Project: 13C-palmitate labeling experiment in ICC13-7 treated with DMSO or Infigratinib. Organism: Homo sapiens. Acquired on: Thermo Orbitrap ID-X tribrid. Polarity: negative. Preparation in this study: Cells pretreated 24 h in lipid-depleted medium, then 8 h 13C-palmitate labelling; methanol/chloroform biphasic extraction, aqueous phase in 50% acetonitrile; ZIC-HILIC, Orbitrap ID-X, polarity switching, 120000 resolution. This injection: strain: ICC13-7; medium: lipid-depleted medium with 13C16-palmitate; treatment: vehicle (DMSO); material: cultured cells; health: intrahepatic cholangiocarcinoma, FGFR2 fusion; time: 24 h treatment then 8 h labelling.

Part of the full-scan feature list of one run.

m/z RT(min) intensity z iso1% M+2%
240.045 12.84 1.4e5 - - -
315.081 12.84 1.0e5 - - -
363.108 12.84 1.0e5 1 39 -
383.084 12.84 9.2e4 - - -
145.062 12.86 5.0e5 1 1 -
116.047 12.86 2.9e5 1 4 -
105.000 12.86 1.8e5 - - -
128.035 12.92 1.3e6 - - -
94.981 12.92 1.2e6 - - -
104.035 12.92 5.9e5 1 2 -
175.003 12.92 9.1e4 - - -
176.047 12.92 7.9e4 - - -
174.041 12.93 5.7e5 - - -
104.035 12.93 5.3e5 1 3 -
131.046 12.93 4.3e5 - - -
116.047 12.93 3.8e5 1 3 -
149.024 12.93 2.3e5 - - -
168.028 12.93 2.0e5 - - -
176.048 12.99 3.3e5 1 17 -
130.042 12.99 1.7e5 - - -
175.021 12.99 1.3e5 - - -
174.041 13.01 1.3e6 - - -
131.014 13.01 9.4e5 - - -
128.035 13.01 4.4e5 - - -
105.017 13.01 3.5e5 - - -
145.062 13.01 3.1e5 1 7 -
148.028 13.01 1.6e5 - - -
151.063 13.01 8.5e4 - - -
105.000 13.07 1.6e6 - - -
78.959 13.07 4.0e5 - - -
272.054 13.07 2.0e5 - - -
217.000 13.07 1.8e5 - - -
129.021 13.07 1.6e5 - - -
174.024 13.07 1.3e5 - - -
182.059 13.07 1.3e5 - - -
138.988 13.07 1.2e5 - - -
124.007 13.07 1.1e5 - - -
160.062 13.07 1.0e5 - - -
130.017 13.08 6.7e5 - - -
105.017 13.08 5.4e5 - - -
175.043 13.08 3.8e5 - - -
148.028 13.08 1.7e5 - - -
100.986 13.08 1.5e5 - - -
104.021 13.08 1.4e5 - - -
116.929 13.08 1.4e5 - - -
146.046 13.15 1.4e6 - - -
132.030 13.15 9.2e5 - - -
217.997 13.15 8.3e5 - - -
148.053 13.15 5.2e5 - - -
129.021 13.15 1.5e5 - - -
122.985 13.15 7.9e4 - - -
132.030 13.16 1.2e6 - - -
131.014 13.16 4.9e5 - - -
130.017 13.16 3.6e5 - - -
104.021 13.16 2.4e5 - - -
112.052 13.16 1.1e5 - - -
135.040 13.16 8.4e4 1 14 -
144.975 13.16 7.3e4 - - -
105.017 13.22 4.7e5 - - -
104.004 13.22 3.2e5 - - -
133.034 13.22 2.6e5 - - -
148.028 13.22 2.1e5 - - -
131.014 13.24 7.5e5 - - -
146.046 13.24 6.7e5 - - -
182.059 13.30 1.2e6 1 4 -
104.004 13.30 2.6e5 - - -
280.036 13.30 1.9e5 - - -
135.040 13.30 1.6e5 1 17 89
218.035 13.30 1.3e5 - - -
140.977 13.30 1.1e5 - - -
182.059 13.31 4.9e5 1 10 -
146.046 13.31 4.9e5 - - -
105.017 13.31 4.1e5 - - -
175.043 13.31 3.8e5 - - -
168.043 13.31 3.5e5 1 3 -
116.929 13.31 1.6e5 - - -
138.988 13.31 1.5e5 - - -
122.985 13.31 1.5e5 - - -
110.985 13.31 9.6e4 - - -
167.035 13.31 9.0e4 - - -
94.981 13.37 1.6e6 - - -
132.030 13.37 1.5e6 1 12 28
95.962 13.37 2.0e5 - - -
100.986 13.37 1.6e5 - - -
427.125 13.37 1.2e5 - - -
182.059 13.39 1.1e6 - - -
105.000 13.45 1.2e6 - - -
175.043 13.45 3.5e5 - - -
104.004 13.45 2.4e5 - - -
131.014 13.45 2.4e5 - - -
100.986 13.45 1.6e5 - - -
558.064 13.45 1.3e5 - - -
78.959 13.45 9.1e4 - - -
132.030 13.47 8.9e5 1 1 18
116.929 13.47 1.2e5 - - -
212.075 13.53 6.8e5 - - -
608.081 13.53 6.6e5 1 20 -
73.029 13.53 6.3e5 - - -
118.023 13.53 6.2e5 1 5 17
303.537 13.53 4.2e5 2 20 -
154.027 13.53 3.1e5 - - -
303.035 13.53 2.4e5 - - -
147.030 13.53 2.2e5 1 11 43
99.009 13.53 1.4e5 1 8 16
789.140 13.53 1.0e5 - - -
118.023 13.54 5.3e5 1 6 -
120.029 13.54 3.7e5 - - -
146.046 13.54 1.3e5 - - -
76.970 13.60 8.7e5 - - -
171.006 13.60 5.1e5 - - -
145.014 13.60 3.1e5 1 13 -
101.024 13.60 1.4e5 - - -
258.038 13.60 1.2e5 - - -
147.021 13.60 1.2e5 - - -
144.030 13.60 1.1e5 1 5 -
154.027 13.62 1.8e5 - - -
162.041 13.62 1.2e5 1 12 -
192.018 13.68 6.6e5 1 3 -
421.064 13.68 5.2e5 - - -
393.094 13.68 4.2e5 1 9 -
179.056 13.68 3.5e5 - - -
88.040 13.68 3.2e5 - - -
232.010 13.68 2.7e5 - - -
162.041 13.68 1.9e5 1 7 -
120.981 13.68 1.6e5 - - -
323.028 13.68 1.1e5 1 14 -
604.130 13.68 8.7e4 - - -
104.034 13.68 8.7e4 - - -
101.024 13.70 1.2e6 - - -
171.006 13.70 9.1e5 1 3 -
148.024 13.70 6.6e5 1 2 17
182.059 13.70 5.2e5 - - -
175.043 13.70 4.6e5 - - -
149.028 13.70 4.6e5 - - -
102.028 13.70 4.5e5 - - -
130.062 13.70 2.1e5 1 4 -
138.988 13.70 1.4e5 - - -
146.046 13.70 1.1e5 - - -
104.035 13.70 9.1e4 - - -
154.027 13.76 3.5e5 - - -
162.041 13.76 3.3e5 1 4 1
100.986 13.76 1.6e5 - - -
112.052 13.76 1.4e5 - - -
104.021 13.76 1.0e5 - - -
104.034 13.76 9.0e4 - - -
171.007 13.77 7.1e5 1 1 2
149.028 13.77 2.9e5 - - -
175.043 13.77 2.3e5 - - -
116.929 13.77 1.8e5 - - -
180.059 13.77 1.5e5 1 17 -
144.030 13.77 1.3e5 - - -
105.000 13.77 9.7e4 - - -
171.006 13.83 8.5e5 1 1 1
145.014 13.83 7.4e5 - - -
101.024 13.83 3.3e5 - - -
205.053 13.83 1.6e5 - - -
283.030 13.83 8.7e4 - - -
161.046 13.83 7.4e4 1 4 -
179.056 13.85 5.3e5 1 6 5
171.007 13.85 2.4e5 1 3 5
147.021 13.85 1.2e5 - - -
333.059 13.92 3.6e5 - - -
104.004 13.92 2.7e5 1 1 -
154.027 13.92 2.2e5 1 4 -
103.004 13.92 1.9e5 - - -
144.030 13.92 1.1e5 - - -
171.006 13.93 5.8e5 1 1 -
175.043 13.93 4.2e5 1 6 -
212.075 14.00 7.2e5 - - -
182.059 14.00 3.9e5 - - -
103.004 14.00 1.6e5 1 2 2
171.006 14.02 2.6e5 - - -
179.056 14.02 2.3e5 - - -
154.027 14.02 1.4e5 1 6 -
175.043 14.08 4.5e5 1 6 -
171.006 14.08 3.7e5 - - -
179.056 14.08 2.2e5 - - -
104.004 14.08 1.7e5 - - -
116.929 14.08 1.7e5 - - -
131.014 14.08 1.4e5 - - -
175.043 14.17 3.9e5 - - -
100.986 14.17 2.5e5 1 1 -
116.929 14.17 1.9e5 - - -
162.041 14.17 1.4e5 - - -
130.017 14.17 1.3e5 - - -
317.058 14.17 7.4e4 - - -
171.006 14.18 2.9e5 - - -
131.014 14.18 2.0e5 - - -
154.027 14.18 1.5e5 - - -
133.015 14.18 9.5e4 - - -
133.014 14.26 9.7e5 1 8 1
105.000 14.26 9.2e5 - - -
76.970 14.26 8.5e5 - - -
445.053 14.26 3.8e5 - - -
98.967 14.26 2.2e5 - - -
104.004 14.26 1.9e5 - - -
202.079 14.26 1.0e5 - - -
133.014 14.27 5.5e5 1 14 -
154.027 14.27 8.2e4 - - -
134.018 14.34 2.6e5 1 5 -
136.024 14.34 1.7e5 1 11 -
133.014 14.36 1.1e6 1 7 1
100.986 14.36 2.4e5 - - -
136.024 14.36 1.0e5 - - -
247.007 14.42 1.5e5 1 15 25
203.018 14.42 1.3e5 1 12 20
154.027 14.42 1.0e5 - - -
246.011 14.42 7.4e4 1 17 29
133.014 14.44 1.4e6 1 0 26
134.018 14.44 2.3e5 1 12 4
112.052 14.44 1.4e5 - - -
130.017 14.44 1.1e5 - - -
138.988 14.44 9.7e4 - - -
105.000 14.50 9.5e5 - - -
565.047 14.50 8.5e5 1 20 5
282.020 14.50 2.8e5 - - -
116.929 14.50 1.8e5 - - -
90.971 14.50 1.7e5 - - -
136.024 14.50 1.4e5 - - -
182.059 14.50 1.3e5 - - -
175.043 14.52 4.6e5 1 6 1
171.006 14.52 8.4e4 - - -
89.024 14.58 1.7e5 - - -
133.014 14.60 5.5e5 1 1 25
134.018 14.60 7.4e4 - - -
133.014 14.66 7.7e5 1 1 18
76.970 14.66 7.5e5 - - -
112.052 14.66 1.3e5 - - -
198.954 14.66 1.1e5 - - -
182.059 14.66 9.3e4 - - -
95.980 14.66 8.5e4 - - -
133.014 14.68 4.1e5 1 2 -
175.043 14.68 1.5e5 1 16 4
133.014 14.75 5.3e5 1 1 26
202.079 14.75 1.6e5 - - -
116.929 14.75 1.5e5 - - -
78.959 14.83 4.8e5 - - -
175.043 14.83 4.1e5 1 6 -
259.022 14.83 1.9e5 - - -
140.012 14.83 1.3e5 - - -
131.014 14.85 9.9e4 - - -
76.970 14.92 8.2e5 - - -
212.075 14.92 7.0e5 - - -
175.043 14.92 4.4e5 1 6 1
133.014 14.92 3.9e5 - - -
100.986 14.92 2.8e5 1 1 -
425.080 14.92 1.5e5 1 16 19
112.052 14.93 1.5e5 - - -
105.000 15.00 8.2e5 - - -
96.970 15.00 7.9e5 - - -
275.088 15.00 8.8e4 1 17 -
95.980 15.00 8.5e4 - - -
140.012 15.05 8.9e5 - - -
133.014 15.05 2.8e5 - - -
90.971 15.05 1.9e5 - - -
116.929 15.05 1.7e5 - - -
200.986 15.05 1.5e5 1 13 3
140.012 15.06 5.4e5 - - -
140.012 15.09 9.1e5 - - -
78.959 15.09 7.0e5 - - -
100.986 15.09 2.6e5 - - -
124.007 15.09 2.4e5 - - -
134.895 15.09 1.1e5 - - -
105.017 15.09 1.1e5 - - -
175.043 15.11 4.3e5 - - -
112.052 15.11 1.3e5 - - -
105.000 15.14 7.2e5 - - -
133.014 15.14 2.6e5 - - -
140.012 15.15 6.1e5 1 0 -
140.012 15.18 1.1e6 1 0 -
76.970 15.18 8.1e5 - - -
78.959 15.18 8.0e5 - - -
105.000 15.18 7.3e5 - - -
89.024 15.18 1.5e5 - - -
112.052 15.18 1.2e5 - - -
105.017 15.18 1.0e5 - - -
175.043 15.20 1.5e5 - - -
338.066 15.23 1.4e5 - - -
305.068 15.23 1.3e5 - - -
105.017 15.23 8.1e4 - - -
96.970 15.28 5.9e5 - - -
133.014 15.28 2.6e5 1 12 21
123.902 15.28 1.7e5 - - -
104.004 15.28 1.6e5 - - -
112.052 15.28 1.4e5 - - -
140.012 15.29 1.1e6 1 0 1
175.043 15.29 4.3e5 - - -
123.902 15.29 1.1e5 - - -
212.075 15.32 9.2e5 - - -
133.014 15.32 2.8e5 1 11 20
104.004 15.32 1.5e5 - - -
289.068 15.32 1.4e5 1 10 -
140.012 15.33 5.4e5 1 4 2
140.012 15.37 9.2e5 1 2 1
100.986 15.37 1.5e5 1 3 -
133.014 15.38 1.6e5 - - -
116.929 15.38 7.7e4 - - -
613.151 15.41 1.5e6 1 41 7
105.000 15.41 7.0e5 - - -
615.158 15.41 5.0e5 1 46 20
96.960 15.41 4.3e5 - - -
175.043 15.41 3.6e5 - - -
307.577 15.41 2.9e5 2 38 -
306.067 15.41 2.7e5 2 33 -
104.004 15.41 1.4e5 - - -
307.070 15.41 1.4e5 2 44 -
633.126 15.41 1.3e5 1 28 -
255.233 15.41 9.9e4 - - -
304.553 15.41 9.0e4 2 28 -
140.012 15.42 8.4e5 - - -
133.014 15.45 1.8e5 1 17 2
333.029 15.45 7.9e4 - - -
118.942 15.50 2.2e5 - - -
104.004 15.50 9.0e4 - - -
140.012 15.51 3.3e5 - - -
140.967 15.51 7.5e4 - - -
98.956 15.54 1.2e6 - - -
709.111 15.54 3.3e5 1 36 46
118.942 15.54 2.8e5 - - -
79.957 15.54 2.7e5 - - -
96.961 15.54 2.6e5 1 11 11
98.964 15.54 1.6e5 - - -
97.959 15.54 1.5e5 - - -
140.012 15.58 4.7e5 - - -
216.909 15.58 1.9e5 - - -
104.004 15.58 1.2e5 - - -
118.942 15.60 2.7e5 - - -
140.012 15.63 5.8e5 - - -
118.942 15.64 1.3e5 - - -
140.012 15.67 6.5e5 1 3 -
100.986 15.67 1.4e5 - - -
175.043 15.69 4.0e5 - - -
118.942 15.69 2.4e5 - - -
94.981 15.72 1.5e6 - - -
140.012 15.72 8.2e5 1 2 -
133.014 15.72 1.3e5 - - -
116.929 15.73 1.1e5 - - -
212.075 15.76 7.7e5 - - -
112.052 15.76 1.1e5 - - -
100.986 15.78 2.5e5 - - -
140.012 15.81 8.6e5 1 0 1
76.970 15.81 7.1e5 - - -
96.970 15.81 4.5e5 - - -
175.043 15.81 4.0e5 - - -
90.971 15.81 1.9e5 - - -
89.024 15.81 1.4e5 - - -
175.043 15.85 4.2e5 - - -
133.014 15.85 1.1e5 - - -
354.061 15.85 7.9e4 1 13 25
88.988 15.85 7.5e4 - - -
116.929 15.87 1.3e5 - - -
94.981 15.90 1.6e6 - - -
140.012 15.90 8.5e5 1 0 -
100.986 15.91 2.7e5 - - -
76.970 15.94 7.3e5 - - -
78.959 15.94 5.7e5 - - -
96.970 15.94 4.5e5 - - -
140.012 15.96 7.8e5 - - -
133.014 15.96 9.8e4 - - -
116.929 15.96 8.1e4 - - -
129.019 16.00 1.5e5 - - -
133.014 16.00 1.4e5 - - -
105.000 16.02 5.2e5 - - -
173.009 16.02 2.9e5 - - -
112.052 16.02 1.1e5 - - -
140.012 16.04 1.2e6 - - -
173.009 16.04 7.6e5 1 1 4
175.016 16.04 6.0e5 - - -
100.986 16.04 3.4e5 1 1 -
144.975 16.04 1.6e5 1 2 -
130.023 16.04 1.2e5 - - -
138.988 16.04 9.0e4 - - -
78.959 16.06 5.0e5 - - -
175.016 16.06 2.9e5 - - -
116.929 16.06 1.5e5 - - -
104.004 16.06 1.0e5 - - -
140.012 16.07 1.3e6 - - -
173.009 16.07 9.5e5 1 1 3
175.043 16.07 4.3e5 1 5 -
100.986 16.07 3.4e5 1 1 -
174.013 16.07 1.8e5 1 17 -
112.052 16.07 1.2e5 - - -
175.016 16.10 7.7e5 1 20 1
212.075 16.10 7.6e5 - - -
130.023 16.10 1.5e5 - - -
85.030 16.10 9.5e4 - - -
105.000 16.11 5.0e5 - - -
78.959 16.13 5.0e5 - - -
86.033 16.13 7.8e4 - - -
140.012 16.15 1.2e6 1 2 1
173.009 16.15 9.5e5 - - -
129.019 16.15 2.0e5 - - -
177.023 16.15 1.7e5 - - -
116.929 16.15 1.5e5 - - -
112.052 16.15 1.0e5 - - -
104.004 16.15 1.0e5 - - -
76.970 16.17 7.0e5 - - -
140.012 16.18 1.1e6 1 2 -
175.043 16.18 3.4e5 1 7 3
176.019 16.18 1.6e5 - - -
